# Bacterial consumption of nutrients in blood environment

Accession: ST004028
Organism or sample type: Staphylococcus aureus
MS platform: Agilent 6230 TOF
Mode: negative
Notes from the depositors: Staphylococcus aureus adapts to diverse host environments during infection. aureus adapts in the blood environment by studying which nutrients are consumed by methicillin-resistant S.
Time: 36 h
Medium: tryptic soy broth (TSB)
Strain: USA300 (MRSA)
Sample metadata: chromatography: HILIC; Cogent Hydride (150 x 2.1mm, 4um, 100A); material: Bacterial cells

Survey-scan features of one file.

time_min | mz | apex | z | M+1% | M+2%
7.88 | 387.149 | 1.5e4 | 1 | 24 | -
7.90 | 650.387 | 5.1e4 | 1 | 39 | -
7.90 | 718.372 | 9.9e3 | 1 | 40 | -
7.90 | 735.351 | 8.4e3 | 1 | 54 | -
7.95 | 734.348 | 2.0e4 | - | - | -
7.98 | 1021.600 | 8.1e3 | - | - | -
8.00 | 849.375 | 1.2e4 | 1 | 45 | 28
8.02 | 811.420 | 8.9e3 | - | - | -
8.08 | 550.765 | 6.4e3 | - | - | -
8.08 | 610.154 | 5.8e3 | - | - | -
8.10 | 442.229 | 4.7e4 | 1 | 25 | 6
8.10 | 426.234 | 3.5e4 | 1 | 23 | 6
8.10 | 526.191 | 1.3e4 | 1 | 32 | -
8.10 | 632.727 | 9.2e3 | - | - | -
8.10 | 90.131 | 7.1e3 | - | - | -
8.10 | 606.725 | 6.9e3 | - | - | -
8.10 | 690.687 | 6.3e3 | - | - | -
8.10 | 454.777 | 5.9e3 | - | - | -
8.12 | 510.205 | 1.0e4 | - | - | -
8.12 | 251.098 | 6.6e3 | - | - | -
8.13 | 704.303 | 2.2e4 | 1 | 41 | -
8.15 | 286.854 | 8.2e3 | - | - | -
8.15 | 217.936 | 6.3e3 | - | - | -
8.18 | 313.096 | 9.7e3 | - | - | -
8.18 | 202.891 | 8.7e3 | - | - | -
8.20 | 370.815 | 7.7e3 | - | - | -
8.22 | 354.841 | 7.6e3 | - | - | -
8.23 | 1035.809 | 6.2e3 | - | - | -
8.27 | 1021.587 | 8.0e3 | 1 | 91 | -
8.28 | 1098.561 | 7.3e3 | - | - | -
8.32 | 187.107 | 2.3e4 | - | - | -
8.32 | 522.763 | 6.7e3 | - | - | -
8.32 | 240.088 | 6.3e3 | - | - | -
8.33 | 218.933 | 4.3e4 | 1 | 10 | 24
8.33 | 696.392 | 7.2e3 | 1 | 52 | -
8.38 | 968.005 | 2.3e4 | - | - | -
8.38 | 496.182 | 5.8e3 | - | - | -
8.42 | 118.929 | 2.5e4 | - | - | -
8.42 | 412.218 | 2.4e4 | 1 | 25 | -
8.42 | 120.927 | 1.2e4 | - | - | -
8.42 | 438.802 | 7.7e3 | - | - | -
8.45 | 251.098 | 6.0e3 | - | - | -
8.47 | 1021.605 | 8.4e3 | - | - | -
8.52 | 551.319 | 6.5e3 | - | - | -
8.53 | 352.165 | 5.9e3 | - | - | -
8.55 | 242.093 | 8.4e3 | - | - | -
8.57 | 287.085 | 4.0e4 | - | - | -
8.57 | 621.201 | 7.4e3 | - | - | -
8.57 | 341.015 | 6.4e3 | - | - | -
8.58 | 257.053 | 2.6e4 | - | - | -
8.58 | 325.041 | 2.2e4 | - | - | -
8.58 | 209.069 | 1.2e4 | 1 | 26 | 40
8.58 | 347.189 | 9.6e3 | 1 | 25 | -
8.60 | 309.067 | 2.5e4 | - | - | -
8.67 | 407.196 | 7.2e3 | - | - | -
8.68 | 299.153 | 2.0e4 | - | - | -
8.68 | 1141.763 | 1.2e4 | 1 | 77 | 37
8.70 | 756.296 | 2.3e4 | - | - | -
8.70 | 428.215 | 8.2e3 | - | - | -
8.70 | 685.361 | 7.7e3 | 1 | 43 | -
8.72 | 1195.673 | 1.2e4 | 1 | 85 | 32
8.73 | 672.334 | 2.7e4 | 1 | 38 | 12
8.73 | 668.345 | 5.9e3 | - | - | -
8.73 | 219.088 | 5.8e3 | - | - | -
8.75 | 253.145 | 6.7e3 | - | - | -
8.75 | 374.131 | 6.2e3 | - | - | -
8.75 | 611.134 | 6.1e3 | - | - | -
8.77 | 649.512 | 3.4e4 | 1 | 40 | 12
8.77 | 228.097 | 1.9e4 | - | - | -
8.78 | 252.145 | 2.6e4 | - | - | -
8.78 | 740.323 | 1.1e4 | 1 | 49 | -
8.78 | 333.004 | 9.3e3 | - | - | -
8.82 | 480.131 | 4.5e4 | - | - | -
8.82 | 757.300 | 9.7e3 | - | - | -
8.82 | 136.986 | 9.2e3 | - | - | -
8.82 | 677.544 | 8.5e3 | - | - | -
8.83 | 827.267 | 6.6e3 | 1 | 40 | -
8.83 | 154.040 | 5.9e3 | - | - | -
8.83 | 594.144 | 5.8e3 | - | - | -
8.85 | 526.156 | 1.5e4 | - | - | -
8.85 | 181.976 | 6.0e3 | - | - | -
8.87 | 306.076 | 6.6e3 | - | - | -
8.87 | 196.025 | 6.1e3 | - | - | -
8.88 | 488.199 | 3.0e4 | 1 | 28 | -
8.88 | 333.079 | 1.3e4 | - | - | -
8.88 | 587.128 | 8.7e3 | 1 | 37 | -
8.90 | 510.181 | 9.0e3 | 1 | 34 | -
8.92 | 90.126 | 7.9e3 | - | - | -
8.92 | 203.102 | 6.2e3 | - | - | -
8.93 | 519.240 | 9.1e3 | 1 | 40 | -
8.93 | 326.082 | 6.2e3 | - | - | -
8.97 | 242.112 | 5.0e4 | - | - | -
8.97 | 331.002 | 2.0e4 | 1 | 21 | -
8.97 | 333.008 | 1.6e4 | - | - | -
8.97 | 284.130 | 7.4e3 | - | - | -
8.98 | 1038.002 | 6.3e3 | - | - | -
8.98 | 332.921 | 6.0e3 | - | - | -
9.00 | 805.353 | 1.1e4 | 1 | 52 | 29
9.00 | 208.082 | 7.0e3 | - | - | -
9.00 | 338.866 | 6.0e3 | - | - | -
9.02 | 234.104 | 1.2e4 | - | - | -
9.02 | 765.305 | 6.6e3 | 1 | 49 | -
9.03 | 182.987 | 6.2e3 | - | - | -
9.05 | 389.039 | 1.6e4 | - | - | -
9.05 | 86.987 | 8.8e3 | - | - | -
9.05 | 243.113 | 8.0e3 | - | - | -
9.07 | 224.076 | 3.3e4 | - | - | -
9.07 | 406.193 | 1.8e4 | - | - | -
9.07 | 120.038 | 1.4e4 | - | - | -
9.07 | 791.339 | 1.2e4 | 1 | 44 | 19
9.07 | 136.984 | 1.1e4 | - | - | -
9.07 | 186.917 | 1.0e4 | - | - | -
9.07 | 310.103 | 9.3e3 | - | - | -
9.07 | 220.072 | 7.4e3 | - | - | -
9.07 | 336.156 | 5.9e3 | - | - | -
9.08 | 775.345 | 1.5e4 | 1 | 44 | 22
9.08 | 65.999 | 1.4e4 | - | - | -
9.08 | 207.087 | 1.3e4 | - | - | -
9.08 | 812.305 | 7.2e3 | 1 | 46 | -
9.08 | 182.989 | 5.7e3 | - | - | -
9.10 | 253.093 | 2.6e4 | - | - | -
9.10 | 573.301 | 1.5e4 | - | - | -
9.10 | 796.330 | 1.2e4 | 1 | 46 | -
9.10 | 475.219 | 1.2e4 | - | - | -
9.10 | 154.040 | 7.1e3 | - | - | -
9.12 | 129.973 | 1.5e4 | - | - | -
9.12 | 355.196 | 1.1e4 | 1 | 28 | -
9.12 | 276.069 | 1.1e4 | - | - | -
9.12 | 268.102 | 9.9e3 | - | - | -
9.12 | 90.128 | 9.3e3 | - | - | -
9.12 | 178.070 | 6.3e3 | - | - | -
9.12 | 360.187 | 5.9e3 | - | - | -
9.13 | 248.039 | 1.0e4 | - | - | -
9.13 | 181.976 | 6.8e3 | - | - | -
9.15 | 89.024 | 1.3e4 | - | - | -
9.15 | 251.098 | 8.5e3 | - | - | -
9.15 | 278.090 | 6.0e3 | - | - | -
9.17 | 549.181 | 2.3e4 | 1 | 30 | -
9.17 | 374.132 | 1.3e4 | - | - | -
9.17 | 963.550 | 1.3e4 | 1 | 57 | -
9.17 | 474.183 | 1.2e4 | - | - | -
9.17 | 571.162 | 9.0e3 | 1 | 37 | -
9.17 | 293.068 | 7.2e3 | - | - | -
9.17 | 587.137 | 7.1e3 | - | - | -
9.17 | 548.244 | 6.6e3 | - | - | -
9.17 | 307.099 | 5.9e3 | - | - | -
9.22 | 232.025 | 3.9e4 | - | - | -
9.22 | 396.164 | 2.2e4 | 1 | 26 | -
9.22 | 532.251 | 2.1e4 | 1 | 45 | -
9.22 | 200.016 | 1.6e4 | - | - | -
9.22 | 589.309 | 8.4e3 | - | - | -
9.22 | 343.122 | 7.1e3 | - | - | -
9.22 | 315.988 | 6.3e3 | - | - | -
9.23 | 300.013 | 3.2e4 | - | - | -
9.23 | 417.191 | 1.4e4 | 1 | 39 | -
9.23 | 611.262 | 1.2e4 | - | - | -
9.23 | 783.353 | 8.7e3 | 1 | 49 | -
9.23 | 258.076 | 5.8e3 | - | - | -
9.25 | 398.152 | 4.6e4 | 1 | 22 | 10
9.25 | 372.137 | 1.2e4 | - | - | -
9.25 | 278.030 | 1.0e4 | - | - | -
9.25 | 481.136 | 1.0e4 | - | - | -
9.25 | 337.122 | 8.9e3 | - | - | -
9.25 | 221.997 | 8.0e3 | - | - | -
9.25 | 318.116 | 6.0e3 | - | - | -
9.25 | 751.434 | 6.0e3 | 1 | 46 | -
9.25 | 679.249 | 5.8e3 | - | - | -
9.27 | 435.199 | 3.9e4 | 1 | 31 | -
9.27 | 90.125 | 8.2e3 | - | - | -
9.27 | 198.052 | 6.2e3 | - | - | -
9.28 | 574.265 | 1.0e4 | - | - | -
9.28 | 601.241 | 7.4e3 | - | - | -
9.30 | 292.064 | 4.9e4 | - | - | -
9.30 | 288.122 | 3.8e4 | - | - | -
9.30 | 573.289 | 1.8e4 | - | - | -
9.30 | 317.145 | 1.6e4 | - | - | -
9.30 | 462.185 | 8.8e3 | - | - | -
9.30 | 389.138 | 7.9e3 | - | - | -
9.30 | 604.242 | 7.3e3 | - | - | -
9.30 | 315.139 | 6.3e3 | - | - | -
9.30 | 564.198 | 6.3e3 | - | - | -
9.32 | 388.146 | 2.3e4 | - | - | -
9.32 | 336.096 | 1.1e4 | - | - | -
9.32 | 529.260 | 1.0e4 | 1 | 44 | -
9.33 | 290.119 | 1.3e4 | - | - | -
9.33 | 744.337 | 8.9e3 | 1 | 42 | -
9.35 | 402.116 | 2.7e4 | - | - | -
9.35 | 214.047 | 2.4e4 | - | - | -
9.35 | 415.193 | 8.0e3 | - | - | -
9.37 | 371.153 | 1.2e4 | - | - | -
9.37 | 216.045 | 9.1e3 | - | - | -
9.37 | 622.355 | 7.0e3 | 1 | 46 | -
9.38 | 404.141 | 4.3e4 | 1 | 21 | -
9.38 | 258.073 | 9.5e3 | - | - | -
9.38 | 462.102 | 7.0e3 | - | - | -
9.40 | 440.120 | 1.1e4 | - | - | -
9.40 | 426.124 | 8.6e3 | - | - | -
9.40 | 289.121 | 8.5e3 | - | - | -
9.42 | 326.096 | 8.5e3 | - | - | -
9.42 | 325.074 | 7.9e3 | - | - | -
9.42 | 495.300 | 6.6e3 | - | - | -
9.42 | 330.140 | 6.4e3 | - | - | -
9.42 | 514.221 | 6.1e3 | - | - | -
9.43 | 609.246 | 7.8e3 | 1 | 42 | -
9.43 | 390.156 | 6.0e3 | - | - | -
9.47 | 576.269 | 4.2e4 | 1 | 37 | 14
9.47 | 780.424 | 2.0e4 | 1 | 39 | -
9.47 | 906.382 | 1.4e4 | 1 | 54 | -
9.47 | 584.303 | 1.4e4 | 1 | 33 | -
9.47 | 372.117 | 1.0e4 | - | - | -
9.47 | 366.127 | 8.6e3 | - | - | -
9.47 | 385.171 | 7.1e3 | - | - | -
9.47 | 693.207 | 6.6e3 | - | - | -
9.47 | 709.183 | 5.9e3 | - | - | -
9.47 | 719.208 | 5.7e3 | 1 | 52 | -
9.48 | 884.399 | 3.3e4 | 1 | 46 | 16
9.48 | 333.079 | 1.9e4 | - | - | -
9.48 | 401.073 | 9.4e3 | - | - | -
9.48 | 499.224 | 8.7e3 | - | - | -
9.48 | 448.171 | 8.4e3 | - | - | -
9.48 | 928.361 | 8.0e3 | 1 | 50 | -
9.48 | 644.248 | 7.9e3 | - | - | -
9.48 | 654.297 | 7.6e3 | - | - | -
9.48 | 711.227 | 7.3e3 | 1 | 52 | -
9.48 | 704.304 | 6.7e3 | - | - | -
9.50 | 541.228 | 5.3e4 | 1 | 27 | 14
9.50 | 620.216 | 4.0e4 | 1 | 30 | 10
9.50 | 635.247 | 3.8e4 | 1 | 33 | 14
9.50 | 531.196 | 2.7e4 | 1 | 38 | -
9.50 | 417.122 | 2.1e4 | - | - | -
9.50 | 328.089 | 1.4e4 | - | - | -
9.50 | 569.232 | 1.2e4 | - | - | -
9.50 | 651.222 | 1.2e4 | 1 | 40 | -
9.50 | 642.205 | 1.1e4 | - | - | -
9.50 | 976.545 | 1.0e4 | 1 | 56 | -
9.50 | 703.236 | 9.5e3 | - | - | -
9.50 | 525.176 | 9.0e3 | - | - | -
9.52 | 824.382 | 1.7e4 | 1 | 47 | 22
9.52 | 851.362 | 1.6e4 | 1 | 51 | 29
9.52 | 371.124 | 1.1e4 | - | - | -
9.52 | 873.345 | 9.7e3 | 1 | 53 | 56
9.52 | 895.330 | 6.7e3 | - | - | -
9.52 | 546.260 | 6.3e3 | - | - | -
9.52 | 575.239 | 5.8e3 | - | - | -
9.53 | 355.101 | 4.1e4 | 1 | 18 | -
9.53 | 522.231 | 2.3e4 | 1 | 34 | -
9.53 | 563.227 | 6.0e3 | - | - | -
9.55 | 319.125 | 4.4e4 | 1 | 16 | -
9.55 | 557.225 | 2.1e4 | 1 | 29 | -
9.55 | 438.233 | 8.2e3 | - | - | -
9.57 | 370.122 | 4.1e4 | - | - | -
9.57 | 513.266 | 1.9e4 | 1 | 26 | -
9.57 | 464.220 | 7.3e3 | - | - | -
9.57 | 354.100 | 6.5e3 | - | - | -
9.58 | 490.240 | 2.7e4 | - | - | -
9.58 | 324.115 | 2.4e4 | - | - | -
9.58 | 491.238 | 8.5e3 | - | - | -
9.60 | 1158.093 | 2.4e4 | 1 | 34 | -
9.60 | 516.211 | 1.6e4 | 1 | 30 | -
9.60 | 314.088 | 1.4e4 | - | - | -
9.60 | 382.084 | 6.2e3 | - | - | -
9.60 | 316.087 | 5.8e3 | - | - | -
9.62 | 581.218 | 1.5e4 | - | - | -
9.62 | 392.106 | 1.2e4 | - | - | -
9.62 | 468.178 | 6.2e3 | - | - | -
9.67 | 322.077 | 3.4e4 | - | - | -
9.67 | 245.061 | 3.0e4 | 1 | 15 | -
9.67 | 810.435 | 2.8e4 | 1 | 39 | 18
9.67 | 116.927 | 1.5e4 | - | - | -
9.67 | 639.183 | 1.2e4 | 1 | 31 | -
9.67 | 513.149 | 7.6e3 | - | - | -
9.68 | 707.167 | 6.2e3 | - | - | -
9.70 | 571.197 | 4.4e4 | 1 | 25 | -
9.70 | 787.314 | 2.6e4 | 1 | 38 | 18
9.70 | 420.173 | 1.4e4 | 1 | 34 | -
9.70 | 491.183 | 1.2e4 | - | - | -
9.70 | 809.296 | 1.0e4 | 1 | 38 | -
9.70 | 629.155 | 8.9e3 | 1 | 41 | 43
9.70 | 831.276 | 7.9e3 | - | - | -
9.70 | 447.001 | 6.9e3 | - | - | -
9.70 | 587.171 | 6.5e3 | - | - | -
9.70 | 136.974 | 6.3e3 | - | - | -
9.72 | 445.186 | 4.2e4 | 1 | 26 | 13
9.72 | 311.024 | 7.3e3 | - | - | -
9.73 | 335.062 | 1.5e4 | - | - | -
9.73 | 600.296 | 1.0e4 | 1 | 38 | -
9.73 | 343.160 | 9.6e3 | - | - | -
9.73 | 461.200 | 8.3e3 | - | - | -
9.77 | 473.202 | 3.2e4 | - | - | -
9.77 | 333.029 | 2.1e4 | - | - | -
9.77 | 253.093 | 1.7e4 | - | - | -
9.77 | 881.472 | 1.5e4 | 1 | 58 | 20
9.78 | 499.174 | 7.8e3 | - | - | -
9.82 | 495.261 | 3.2e4 | 1 | 30 | -
9.82 | 297.097 | 2.2e4 | 1 | 22 | -
9.82 | 1135.552 | 1.3e4 | 1 | 58 | 56
9.82 | 1145.580 | 5.9e3 | 1 | 65 | -
9.85 | 363.143 | 1.2e4 | - | - | -
9.85 | 476.197 | 8.2e3 | - | - | -
9.85 | 563.248 | 7.9e3 | 1 | 36 | -
9.85 | 1037.996 | 6.9e3 | - | - | -
9.87 | 755.355 | 1.8e4 | 1 | 46 | 15
9.90 | 238.984 | 9.5e3 | - | - | -
9.90 | 777.338 | 6.8e3 | 1 | 58 | -
9.92 | 668.304 | 8.3e3 | - | - | -
9.92 | 274.077 | 7.6e3 | - | - | -
9.92 | 318.115 | 6.1e3 | - | - | -
9.93 | 555.257 | 8.8e3 | - | - | -
9.93 | 614.225 | 7.8e3 | 1 | 39 | -
9.95 | 548.195 | 3.0e4 | 1 | 25 | -
9.95 | 570.178 | 1.0e4 | - | - | -
9.95 | 283.102 | 9.2e3 | - | - | -
9.95 | 417.176 | 6.2e3 | - | - | -
9.97 | 273.075 | 4.3e4 | - | - | -
9.97 | 452.250 | 1.7e4 | - | - | -
9.97 | 275.072 | 1.6e4 | - | - | -
9.97 | 474.206 | 9.3e3 | - | - | -
9.97 | 136.977 | 7.6e3 | - | - | -
9.97 | 323.133 | 7.5e3 | - | - | -
9.98 | 475.193 | 2.9e4 | - | - | -
9.98 | 336.097 | 1.2e4 | - | - | -
9.98 | 258.074 | 1.2e4 | - | - | -
9.98 | 300.093 | 1.2e4 | 1 | 26 | -
9.98 | 372.109 | 7.0e3 | - | - | -
10.00 | 329.146 | 1.5e4 | - | - | -
10.00 | 550.181 | 7.0e3 | - | - | -
10.00 | 652.296 | 5.8e3 | - | - | -
10.02 | 365.130 | 1.3e4 | - | - | -
10.02 | 312.103 | 6.6e3 | - | - | -
10.02 | 438.233 | 6.3e3 | 1 | 41 | -
10.03 | 146.923 | 8.5e3 | - | - | -
10.03 | 251.096 | 7.3e3 | - | - | -
10.03 | 499.185 | 6.5e3 | - | - | -
10.05 | 112.039 | 5.1e4 | - | - | -
10.05 | 136.984 | 8.1e3 | - | - | -
10.07 | 389.117 | 4.5e4 | - | - | -
10.07 | 573.317 | 1.4e4 | - | - | -
10.07 | 129.975 | 1.3e4 | - | - | -
10.07 | 390.129 | 7.0e3 | - | - | -
10.08 | 311.100 | 3.9e4 | - | - | -
10.08 | 308.075 | 7.0e3 | - | - | -
10.10 | 142.977 | 1.5e4 | - | - | -
10.10 | 589.311 | 7.8e3 | - | - | -
10.10 | 381.184 | 6.8e3 | - | - | -
10.10 | 411.052 | 5.8e3 | - | - | -
10.12 | 313.100 | 1.4e4 | - | - | -
10.13 | 836.429 | 3.6e4 | 1 | 50 | 17
10.13 | 229.046 | 2.1e4 | - | - | -
10.13 | 231.046 | 8.6e3 | - | - | -
10.13 | 127.014 | 6.7e3 | - | - | -
10.15 | 307.066 | 4.6e4 | - | - | -
10.15 | 935.518 | 1.6e4 | 1 | 52 | -
10.15 | 142.928 | 1.1e4 | - | - | -
10.15 | 894.387 | 1.1e4 | 1 | 48 | 42
10.15 | 431.172 | 1.1e4 | 1 | 40 | 30
10.15 | 360.109 | 9.7e3 | - | - | -
10.15 | 904.416 | 8.3e3 | 1 | 52 | -
10.15 | 513.222 | 8.2e3 | - | - | -
10.15 | 256.067 | 8.0e3 | - | - | -
10.15 | 764.286 | 6.4e3 | - | - | -
10.17 | 686.269 | 1.7e4 | - | - | -
10.17 | 447.211 | 1.6e4 | 1 | 30 | -
10.17 | 696.294 | 1.3e4 | 1 | 44 | -
10.17 | 866.406 | 8.2e3 | 1 | 55 | -
10.17 | 525.238 | 6.4e3 | - | - | -
10.18 | 252.097 | 1.6e4 | - | - | -
10.18 | 888.388 | 7.2e3 | 1 | 49 | -
10.18 | 413.128 | 6.2e3 | - | - | -
10.20 | 601.276 | 1.9e4 | - | - | -
10.20 | 335.105 | 1.3e4 | - | - | -
10.20 | 409.182 | 1.2e4 | 1 | 32 | -
10.20 | 239.981 | 1.1e4 | - | - | -
10.20 | 688.266 | 8.3e3 | 1 | 40 | -
10.20 | 138.860 | 8.1e3 | - | - | -
10.22 | 477.171 | 5.0e4 | 1 | 25 | -
10.22 | 366.092 | 3.0e4 | - | - | -
10.22 | 393.153 | 2.1e4 | 1 | 20 | 39
10.22 | 290.073 | 8.1e3 | - | - | -
10.22 | 193.074 | 7.2e3 | - | - | -
10.22 | 479.194 | 6.6e3 | - | - | -
10.22 | 1035.803 | 6.0e3 | - | - | -
10.23 | 112.937 | 2.4e4 | - | - | -
10.25 | 598.283 | 3.2e4 | 1 | 29 | 11
10.25 | 1165.808 | 1.7e4 | 1 | 65 | 59
10.25 | 65.999 | 8.6e3 | - | - | -
10.25 | 291.070 | 8.1e3 | - | - | -
10.25 | 656.246 | 6.1e3 | - | - | -
10.25 | 321.054 | 6.1e3 | - | - | -
10.27 | 365.034 | 6.6e3 | - | - | -
10.27 | 574.319 | 6.1e3 | - | - | -
10.28 | 360.105 | 9.1e3 | - | - | -
10.28 | 983.994 | 8.5e3 | - | - | -
10.28 | 367.098 | 6.1e3 | - | - | -
10.30 | 353.014 | 9.5e3 | - | - | -
10.30 | 684.256 | 8.1e3 | 1 | 48 | -
10.30 | 864.394 | 6.6e3 | - | - | -
10.32 | 566.256 | 7.3e3 | 1 | 43 | -
10.32 | 381.134 | 6.4e3 | - | - | -
10.32 | 240.093 | 6.1e3 | - | - | -
10.33 | 248.039 | 1.0e4 | - | - | -
